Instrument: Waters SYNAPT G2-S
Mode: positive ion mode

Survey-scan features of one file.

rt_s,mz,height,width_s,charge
18,178.907,3.4e2,20,-
26,179.936,1.6e2,20,-
31,445.800,1.9e2,20,-
34,114.966,3.3e2,23,-
38,164.919,9.3e2,33,-
42,280.091,3.0e3,20,-
51,142.948,2.4e3,13,-
51,200.973,1.3e3,32,-
54,635.136,3.1e3,20,-
54,657.120,1.5e3,12,-
54,258.980,1.2e3,15,-
54,679.102,1.2e3,12,-
54,166.085,9.4e2,28,-
54,248.148,8.9e2,15,-
54,171.149,8.8e2,33,-
54,615.150,6.9e2,20,-
54,149.023,5.0e2,41,-
59,236.997,4.0e3,20,-
59,146.027,1.6e3,20,-
59,132.987,1.3e3,20,-
59,432.010,1.3e3,20,-
59,131.930,1.2e3,15,-
59,279.092,1.2e3,20,-
59,133.928,1.0e3,15,-
59,248.945,9.6e2,12,-
59,154.968,9.6e2,15,-
59,135.003,8.9e2,16,-
59,148.932,6.7e2,23,-
59,378.937,6.2e2,15,-
59,556.136,5.8e2,20,-
59,187.126,4.7e2,63,-
59,245.920,3.2e2,20,-
59,234.907,2.8e2,36,-
63,128.986,3.1e3,16,-
63,308.090,2.8e3,28,-
63,291.986,2.4e3,16,-
63,110.976,2.2e3,16,-
63,193.930,2.0e3,20,-
63,133.966,1.8e3,12,-
63,153.911,1.8e3,28,-
63,226.962,1.7e3,16,-
63,290.133,1.3e3,20,-
63,223.937,1.3e3,20,-
63,335.976,1.2e3,16,-
63,538.126,1.1e3,20,-
63,100.991,1.0e3,16,-
63,199.960,1.0e3,28,-
63,233.982,1.0e3,20,-
63,161.961,9.6e2,12,-
63,100.022,8.9e2,15,-
63,161.093,7.3e2,25,-
63,375.052,6.7e2,25,-
63,195.930,6.4e2,48,-
63,102.013,4.7e2,48,-
63,179.947,4.6e2,28,-
63,140.987,4.0e2,28,-
63,215.971,3.5e2,53,-
63,168.980,3.5e2,28,-
63,162.022,3.4e2,20,-
63,139.955,3.4e2,40,-
63,275.909,2.8e2,25,-
63,187.975,2.5e2,32,-
63,291.063,2.0e2,28,-
66,484.114,4.0e3,20,1
66,275.566,3.4e3,15,-
66,298.569,3.2e3,15,2
66,136.076,3.0e3,15,-
66,173.961,2.7e3,25,-
66,308.083,2.5e3,20,-
66,119.049,2.3e3,15,-
66,123.044,2.0e3,15,-
66,393.981,2.0e3,12,-
66,165.054,1.9e3,15,-
66,145.966,1.7e3,28,-
66,147.044,1.5e3,15,-
66,299.931,1.4e3,15,-
66,179.048,1.2e3,28,-
66,361.001,1.2e3,15,-
66,409.082,1.2e3,15,-
66,182.081,1.2e3,23,-
66,326.054,1.2e3,15,-
66,101.976,1.1e3,25,-
66,131.951,1.0e3,56,-
66,242.981,1.0e3,25,-
66,231.043,9.3e2,15,-
66,666.068,8.9e2,15,-
66,174.992,7.0e2,20,-
66,328.957,6.9e2,12,-
66,239.939,6.5e2,12,-
66,290.055,6.1e2,15,-
66,362.007,5.7e2,15,-
66,243.043,5.6e2,15,-
66,177.957,5.6e2,28,-
66,329.932,5.5e2,15,-
66,177.033,5.2e2,20,-
66,183.944,4.7e2,35,-
66,118.920,4.7e2,28,-
66,211.942,4.6e2,32,-
66,402.902,3.8e2,20,-
66,185.926,3.8e2,40,-
66,282.221,3.3e2,23,-
66,161.980,3.0e2,28,-
66,114.947,2.5e2,23,-
66,364.061,2.4e2,28,-
66,189.934,1.5e2,35,-
71,333.084,3.2e3,25,-
71,123.055,1.4e3,16,-
71,155.950,9.2e2,28,-
71,247.883,8.7e2,44,-
71,425.994,7.7e2,12,-
71,233.057,5.4e2,25,-
71,245.061,4.2e2,36,-
71,166.958,3.7e2,13,-
71,183.921,3.7e2,48,-
71,275.876,3.5e2,33,-
71,179.064,3.4e2,48,-
71,248.151,3.2e2,36,-
71,227.935,2.9e2,53,-
71,236.857,2.3e2,33,-
74,251.935,5.7e2,16,-
74,173.092,4.3e2,25,-
74,138.965,4.0e2,48,-
74,127.087,4.0e2,25,-
74,124.955,3.5e2,35,-
74,197.983,2.0e2,28,-
74,291.865,1.9e2,23,-
79,156.980,3.0e3,16,-
79,267.932,1.6e3,20,-
79,138.971,8.2e2,12,-
79,127.955,7.4e2,28,-
79,246.958,7.3e2,16,-
79,205.932,5.6e2,16,-
79,192.934,4.8e2,28,-
79,137.964,3.4e2,28,-
79,185.961,2.5e2,28,-
79,143.959,2.3e2,36,-
82,149.019,1.4e3,15,-
82,157.966,1.4e3,28,-
82,175.976,1.1e3,16,-
82,113.977,7.7e2,16,-
82,203.971,7.1e2,16,-
82,169.906,7.1e2,51,-
82,124.992,6.2e2,20,-
82,306.001,5.6e2,16,-
82,143.952,5.1e2,16,-
82,141.971,4.5e2,20,-
82,211.917,4.4e2,16,-
82,114.966,3.1e2,36,-
82,250.952,2.5e2,23,-
82,143.981,2.1e2,23,-
87,209.928,2.0e3,48,1
87,175.048,8.9e2,15,-
87,136.039,8.2e2,23,-
87,143.002,5.8e2,15,-
87,240.979,4.3e2,28,-
87,237.933,4.3e2,20,-
87,217.860,3.5e2,41,-
87,185.891,3.3e2,35,-
87,101.940,3.1e2,53,-
87,191.917,2.9e2,23,-
87,216.930,2.4e2,33,-
87,177.901,2.3e2,33,-
91,153.065,1.4e3,20,-
91,286.920,1.0e3,40,-
91,135.030,9.7e2,16,-
91,137.046,7.4e2,16,-
91,270.911,6.2e2,33,-
91,213.922,4.9e2,33,-
91,156.889,4.6e2,41,-
91,193.916,4.6e2,31,-
91,197.960,4.1e2,28,-
91,188.938,3.5e2,53,-
91,101.964,3.2e2,36,-
91,165.922,2.8e2,31,-
91,125.986,2.6e2,51,-
91,277.917,2.6e2,28,-
91,185.883,2.0e2,33,-
94,151.922,2.6e3,56,-
94,191.940,2.5e3,68,-
94,269.910,9.2e2,20,-
94,141.984,7.0e2,23,-
94,222.959,5.3e2,48,-
94,223.907,5.0e2,44,-
94,218.867,4.1e2,48,-
94,134.942,4.0e2,40,-
94,325.858,3.2e2,41,-
94,197.917,3.2e2,28,-
94,169.932,3.1e2,40,-
94,310.936,2.9e2,23,-
94,251.940,2.4e2,28,-
94,105.963,1.9e2,36,-
94,140.962,1.8e2,33,-
94,285.881,1.5e2,25,-
99,290.085,2.9e3,13,-
99,192.948,1.6e3,94,-
99,179.917,9.1e2,49,-
99,227.883,6.7e2,40,-
99,149.907,6.5e2,49,-
99,150.914,6.3e2,45,-
99,196.913,5.9e2,36,-
99,296.904,3.8e2,44,-
99,237.936,3.7e2,21,-
99,116.974,3.4e2,23,-
99,242.890,3.0e2,25,-
99,173.928,2.5e2,48,-
99,243.883,2.4e2,36,-
99,251.907,2.4e2,33,-
99,193.946,2.3e2,40,-
99,216.940,2.3e2,31,-
99,152.922,2.2e2,25,-
99,127.978,1.9e2,43,-
99,328.876,1.8e2,31,-
102,250.899,1.7e3,40,-
102,181.932,1.6e3,48,-
102,269.907,8.1e2,16,-
102,142.966,7.7e2,45,-
102,290.857,7.1e2,32,-
102,270.904,5.9e2,23,-
102,266.913,4.1e2,33,-
102,124.957,3.9e2,16,-
102,291.859,3.6e2,20,-
102,138.990,3.6e2,48,-
102,246.861,3.4e2,25,-
102,275.882,3.0e2,36,-
102,170.978,2.1e2,36,-
107,142.065,2.1e3,33,-
107,194.117,1.3e3,24,-
107,249.061,9.9e2,21,-
107,184.885,5.9e2,40,-
107,193.914,4.8e2,36,-
107,205.969,4.4e2,21,-
107,193.132,3.9e2,36,-
107,133.912,3.0e2,44,-
107,229.142,2.8e2,36,-
107,173.931,2.4e2,36,-
110,143.072,2.7e3,28,-
110,115.054,1.4e3,37,-
110,309.936,1.3e3,36,-
110,227.079,1.2e3,16,-
110,243.043,6.9e2,13,-
110,117.070,5.1e2,13,-
110,172.976,4.9e2,13,-
110,160.094,3.0e2,16,-
110,262.859,2.9e2,41,-
115,173.079,3.9e3,29,-
122,585.296,3.2e3,17,-
122,498.256,3.0e3,26,-
127,213.109,2.4e3,29,-
131,644.332,2.0e3,26,-
131,566.294,1.9e3,21,-
131,640.328,1.1e3,24,-
136,225.109,3.9e3,29,-
148,221.138,2.0e3,34,-
148,171.100,1.2e3,12,-
151,573.294,2.8e3,37,-
151,251.125,1.4e3,17,-
151,742.360,4.8e2,20,-
156,578.552,3.4e3,17,-
156,661.343,3.2e3,17,-
156,123.081,2.5e3,17,-
156,578.297,2.5e3,17,-
156,194.117,1.4e3,178,-
156,267.119,7.5e2,25,-
156,138.964,5.1e2,53,-
160,669.147,1.3e3,17,-
160,668.749,1.2e3,17,-
160,143.959,3.3e2,32,-
165,381.077,4.2e2,118,-
165,622.180,3.3e2,24,-
168,757.260,9.8e2,15,-
168,673.122,8.5e2,28,-
168,757.381,6.3e2,45,-
168,116.974,4.3e2,60,-
173,689.859,2.8e3,12,2
173,640.077,1.1e3,12,-
173,757.136,9.3e2,15,-
173,273.130,7.4e2,25,-
173,207.099,6.0e2,17,-
173,365.102,5.6e2,33,-
173,706.216,5.0e2,20,-
173,179.065,3.3e2,32,-
176,303.177,2.4e3,15,-
176,690.111,2.0e3,28,-
176,391.191,1.1e3,25,-
176,269.909,8.6e2,37,-
176,182.058,3.6e2,116,-
180,677.353,1.9e3,24,-
180,677.593,8.5e2,24,-
185,730.701,2.6e3,21,3
185,626.314,1.6e3,13,-
185,626.599,1.3e3,28,-
185,317.156,1.0e3,20,-
185,849.336,9.5e2,35,-
185,731.198,7.5e2,28,-
185,652.679,5.8e2,24,-
185,197.916,5.6e2,93,-
185,213.888,4.8e2,52,-
185,114.964,3.9e2,70,-
188,730.536,2.8e3,17,3
188,657.341,2.5e3,17,-
188,626.460,2.4e3,12,-
188,730.863,1.8e3,21,-
188,111.968,5.9e2,189,-
188,270.907,5.7e2,177,-
188,771.282,5.3e2,25,-
188,192.924,5.0e2,40,-
188,199.180,3.7e2,85,-
193,699.034,2.8e3,16,-
193,435.218,1.1e3,17,-
193,777.388,3.4e2,40,-
196,347.202,3.8e3,16,-
196,120.081,2.4e3,28,-
196,125.986,7.5e2,193,-
196,209.942,7.2e2,20,-
196,159.957,4.6e2,76,-
196,282.221,3.5e2,37,-
201,699.705,3.7e3,16,-
201,131.951,6.0e2,185,-
201,295.150,5.6e2,43,-
201,191.931,5.3e2,52,-
201,288.917,4.0e2,65,-
201,287.916,3.7e2,80,-
201,220.110,3.6e2,32,-
201,177.901,3.5e2,65,-
205,801.385,3.1e3,12,-
205,465.263,1.6e3,16,-
205,361.181,9.3e2,23,-
205,271.150,8.4e2,15,-
205,102.013,7.3e2,169,-
205,156.042,3.8e2,105,-
205,243.882,2.4e2,16,-
208,172.977,6.5e2,189,-
208,214.917,3.3e2,109,-
213,391.228,2.7e3,25,-
213,197.913,7.6e2,23,-
213,102.954,4.4e2,177,-
213,241.884,4.3e2,96,-
213,143.981,2.8e2,23,-
213,251.906,2.4e2,48,-
216,229.140,3.0e3,25,-
216,775.558,1.7e3,21,3
216,665.205,1.4e3,25,-
216,227.883,6.7e2,182,-
216,775.385,6.6e2,20,-
216,201.886,3.4e2,145,-
216,225.110,2.7e2,41,-
221,665.057,2.6e3,21,-
221,775.402,2.3e3,20,3
221,664.911,2.0e3,28,-
221,770.602,2.0e3,13,-
221,770.407,1.6e3,16,-
221,309.936,1.3e3,105,-
221,664.627,9.9e2,32,-
221,665.346,9.2e2,28,-
221,582.172,8.4e2,23,-
221,833.247,4.9e2,25,-
221,275.887,3.5e2,69,-
221,168.917,3.3e2,48,-
225,775.566,2.6e3,20,3
225,665.197,1.8e3,23,-
225,664.771,1.6e3,25,-
225,664.924,1.4e3,36,-
225,181.932,1.2e3,130,-
225,286.920,1.1e3,162,-
225,209.938,5.8e2,40,-
225,213.922,5.3e2,185,-
225,266.914,5.0e2,121,-
225,251.903,4.4e2,48,-
225,210.935,2.6e2,36,-
225,691.776,2.5e2,28,-
225,161.097,2.5e2,28,-
225,182.961,2.5e2,33,-
225,798.245,2.3e2,28,-
229,775.735,1.4e3,32,-
229,405.207,9.8e2,36,-
229,269.912,9.3e2,52,-
229,509.290,6.8e2,20,-
229,768.372,5.2e2,33,-
229,166.958,3.7e2,109,-
229,113.940,3.4e2,96,-
229,582.428,2.7e2,33,-
229,263.903,2.7e2,25,-
229,217.859,2.5e2,45,-
233,184.885,1.2e3,117,-
233,317.193,9.9e2,20,-
233,279.092,9.7e2,136,-
233,581.801,9.7e2,23,-
233,405.209,8.2e2,23,-
233,768.853,6.1e2,15,-
233,665.483,4.8e2,20,-
233,196.886,4.5e2,61,-
233,619.489,4.1e2,20,-
233,695.324,2.6e2,23,-
236,222.959,6.4e2,76,-
236,243.884,2.8e2,28,-
241,139.988,3.2e3,256,-
241,768.868,5.2e2,23,-
241,201.889,3.6e2,20,-
241,262.857,3.5e2,112,-
241,169.933,2.8e2,36,-
